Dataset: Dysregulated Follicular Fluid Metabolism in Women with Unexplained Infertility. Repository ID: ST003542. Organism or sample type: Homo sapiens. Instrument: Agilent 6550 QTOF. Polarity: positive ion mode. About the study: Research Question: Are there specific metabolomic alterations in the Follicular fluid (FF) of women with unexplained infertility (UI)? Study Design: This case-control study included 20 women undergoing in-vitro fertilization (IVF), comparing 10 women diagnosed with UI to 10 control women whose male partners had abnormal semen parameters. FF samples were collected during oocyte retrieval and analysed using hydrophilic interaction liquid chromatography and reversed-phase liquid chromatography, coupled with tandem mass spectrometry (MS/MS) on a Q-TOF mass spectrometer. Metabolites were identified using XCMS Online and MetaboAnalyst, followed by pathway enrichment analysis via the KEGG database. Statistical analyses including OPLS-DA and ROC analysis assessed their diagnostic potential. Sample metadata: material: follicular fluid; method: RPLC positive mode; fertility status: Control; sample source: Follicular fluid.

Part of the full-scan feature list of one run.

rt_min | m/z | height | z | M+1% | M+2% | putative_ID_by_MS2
10.41 | 573.4436 | 5.7e4 | 1 | 38 | - |
10.41 | 835.5422 | 5.4e4 | 2 | 77 | - |
10.41 | 857.5522 | 4.8e4 | 2 | 77 | - |
10.41 | 739.4903 | 4.2e4 | 2 | 67 | - |
10.46 | 559.4656 | 1.9e5 | 1 | 36 | - |
10.46 | 533.4496 | 7.7e4 | 1 | 35 | 24 |
10.46 | 783.5173 | 5.4e4 | 2 | 70 | - |
10.46 | 761.5020 | 4.8e4 | 2 | 68 | - |
10.46 | 597.4409 | 4.6e4 | 1 | 42 | - |
10.51 | 622.5321 | 1.0e5 | 1 | 39 | - |
10.51 | 647.5044 | 7.8e4 | 1 | 39 | - | SM 30:1;O2, C35H71N2O6P [M+H]+
10.51 | 369.3464 | 6.1e4 | 1 | 27 | - |
10.51 | 599.4568 | 5.6e4 | 1 | 37 | - |
10.51 | 805.5281 | 5.5e4 | 2 | 71 | - |
10.51 | 827.5424 | 4.9e4 | 2 | 73 | - |
10.57 | 561.4805 | 1.5e5 | 1 | 34 | 9 |
10.57 | 673.5201 | 1.4e5 | 1 | 35 | - | SM 32:2;O2, C37H73N2O6P [M+H]+
10.57 | 624.5468 | 5.9e4 | 1 | 36 | - |
10.57 | 598.5310 | 4.7e4 | 1 | 40 | - |
10.57 | 609.2732 | 4.3e4 | 1 | 35 | - |
10.57 | 849.5534 | 4.1e4 | 2 | 72 | - |
10.61 | 512.4985 | 3.6e6 | 1 | 34 | 6 | C32H66NO3+
10.61 | 531.4028 | 2.7e5 | 1 | 32 | 9 |
10.61 | 592.4584 | 5.5e4 | - | - | - |
10.61 | 429.3670 | 5.3e4 | - | - | - |
10.66 | 520.5017 | 4.5e4 | 1 | 34 | - |
10.66 | 968.6757 | 4.4e4 | 1 | 53 | - |
10.72 | 675.5373 | 6.0e5 | 1 | 42 | 10 | SM 32:1;O2, C37H75N2O6P [M+H]+
10.72 | 766.5164 | 9.2e4 | 2 | 79 | - |
10.72 | 744.5024 | 6.8e4 | 2 | 77 | - |
10.72 | 227.1972 | 5.6e4 | 1 | 15 | - |
10.72 | 722.4906 | 4.6e4 | 2 | 76 | - |
10.76 | 701.5527 | 7.8e5 | 1 | 45 | - | SM 34:2;O2, C39H77N2O6P [M+H]+
10.76 | 184.0709 | 1.7e5 | 1 | 5 | - |
10.76 | 832.5540 | 1.2e5 | 2 | 85 | - |
10.76 | 810.5424 | 1.1e5 | 2 | 89 | - |
10.76 | 854.5670 | 1.0e5 | 2 | 91 | - |
10.76 | 788.5280 | 1.0e5 | 2 | 83 | - |
10.76 | 736.5029 | 4.1e4 | 2 | 66 | - |
10.76 | 759.0177 | 4.0e4 | - | - | - |
10.76 | 725.5443 | 3.9e4 | 1 | 45 | - |
10.82 | 540.5295 | 1.6e6 | 1 | 34 | 6 |
10.82 | 689.5510 | 1.1e5 | 1 | 38 | 9 |
10.82 | 824.5556 | 1.0e5 | 2 | 82 | - |
10.82 | 846.5691 | 9.9e4 | 2 | 83 | - |
10.82 | 802.5433 | 8.9e4 | 2 | 78 | - |
10.82 | 868.5812 | 8.8e4 | 2 | 86 | - |
10.82 | 876.5794 | 8.3e4 | 2 | 102 | - |
10.82 | 898.5932 | 7.0e4 | 2 | 95 | - |
10.82 | 890.5944 | 7.0e4 | 2 | 87 | - |
10.82 | 920.6047 | 4.9e4 | 2 | 101 | - |
10.87 | 708.5031 | 1.7e5 | 1 | 42 | 10 |
10.87 | 663.4460 | 1.3e5 | - | - | - |
10.87 | 780.5380 | 1.0e5 | 2 | 54 | - |
10.87 | 730.5287 | 6.4e4 | 1 | 41 | - |
10.87 | 912.6064 | 5.5e4 | 2 | 89 | - |
10.87 | 838.5693 | 4.6e4 | 2 | 85 | - |
10.87 | 816.5562 | 4.5e4 | 2 | 73 | - |
10.87 | 860.5819 | 4.4e4 | 2 | 82 | - |
10.87 | 882.5943 | 4.2e4 | 2 | 72 | - |
10.87 | 934.6200 | 4.0e4 | 2 | 88 | - |
10.91 | 703.5678 | 1.7e6 | 1 | 41 | 10 |
10.91 | 756.5448 | 1.2e5 | 1 | 38 | - | PC 34:3, C42H78NO8P [M+H]+
10.91 | 729.5806 | 4.4e4 | 1 | 64 | - |
10.91 | 732.5440 | 4.1e4 | 1 | 37 | - |
10.91 | 750.5287 | 3.9e4 | 1 | 44 | - |
10.98 | 568.5589 | 9.5e4 | 1 | 38 | - |
11.04 | 758.5622 | 1.5e6 | 1 | 42 | - | PC 34:2, C42H80NO8P [M+H]+
11.04 | 782.5621 | 9.5e5 | 1 | 47 | - |
11.04 | 806.5610 | 2.5e5 | 1 | 48 | - |
11.10 | 784.5766 | 3.9e5 | - | - | - |
11.10 | 808.5746 | 1.2e5 | 1 | 38 | - |
11.47 | 785.5799 | 1.7e5 | - | - | - |
11.47 | 768.5807 | 4.0e4 | 1 | 48 | - | PC O-36:4, C44H82NO7P [M+H]+
11.80 | 760.5779 | 6.4e5 | 1 | 43 | 17 | PC 34:1, C42H82NO8P [M+H]+
11.80 | 810.5935 | 4.4e5 | 1 | 49 | - | C46H84NO8P [M+H]+
11.80 | 834.5911 | 5.9e4 | 1 | 52 | - |
11.80 | 734.5610 | 4.3e4 | 1 | 41 | 10 |
11.88 | 786.5939 | 1.8e6 | 1 | 45 | - | PC 36:2, C44H84NO8P [M+H]+
11.88 | 812.6092 | 6.2e5 | 1 | 48 | 28 | PC 38:3, C46H86NO8P [M+H]+
11.88 | 796.6128 | 1.3e5 | 1 | 46 | - |
11.88 | 836.6069 | 8.9e4 | 1 | 47 | - |
11.88 | 746.5979 | 7.2e4 | 1 | 42 | 18 |
11.88 | 731.5974 | 5.1e4 | 1 | 44 | 19 |
11.88 | 744.5810 | 4.0e4 | 1 | 41 | - |
11.92 | 788.6083 | 6.7e5 | 1 | 40 | 9 |
11.92 | 369.3468 | 1.6e5 | 1 | 27 | 4 |
11.92 | 874.7761 | 1.2e5 | 1 | 53 | - |
11.92 | 900.7913 | 8.2e4 | 1 | 55 | - |
11.92 | 838.6225 | 7.8e4 | 1 | 46 | 22 |
11.92 | 772.6125 | 5.9e4 | - | - | - | PC O-36:2, C44H86NO7P [M+H]+
11.92 | 798.6273 | 5.0e4 | - | - | - |
11.92 | 822.6279 | 4.1e4 | 1 | 45 | - |
11.97 | 902.8075 | 2.0e5 | 1 | 57 | - |
11.97 | 904.8220 | 1.5e5 | 1 | 47 | 15 |
11.97 | 876.7911 | 1.2e5 | 1 | 50 | - |
11.97 | 809.6421 | 6.4e4 | - | - | - | C47H90N2O6P+
11.97 | 928.8211 | 4.4e4 | 1 | 57 | - |
12.01 | 824.6438 | 9.2e4 | 1 | 48 | - | PC O-40:4, C48H90NO7P [M+H]+
12.06 | 811.6612 | 8.9e5 | 1 | 55 | - | SM 42:3;O2, C47H91N2O6P [M+H]+
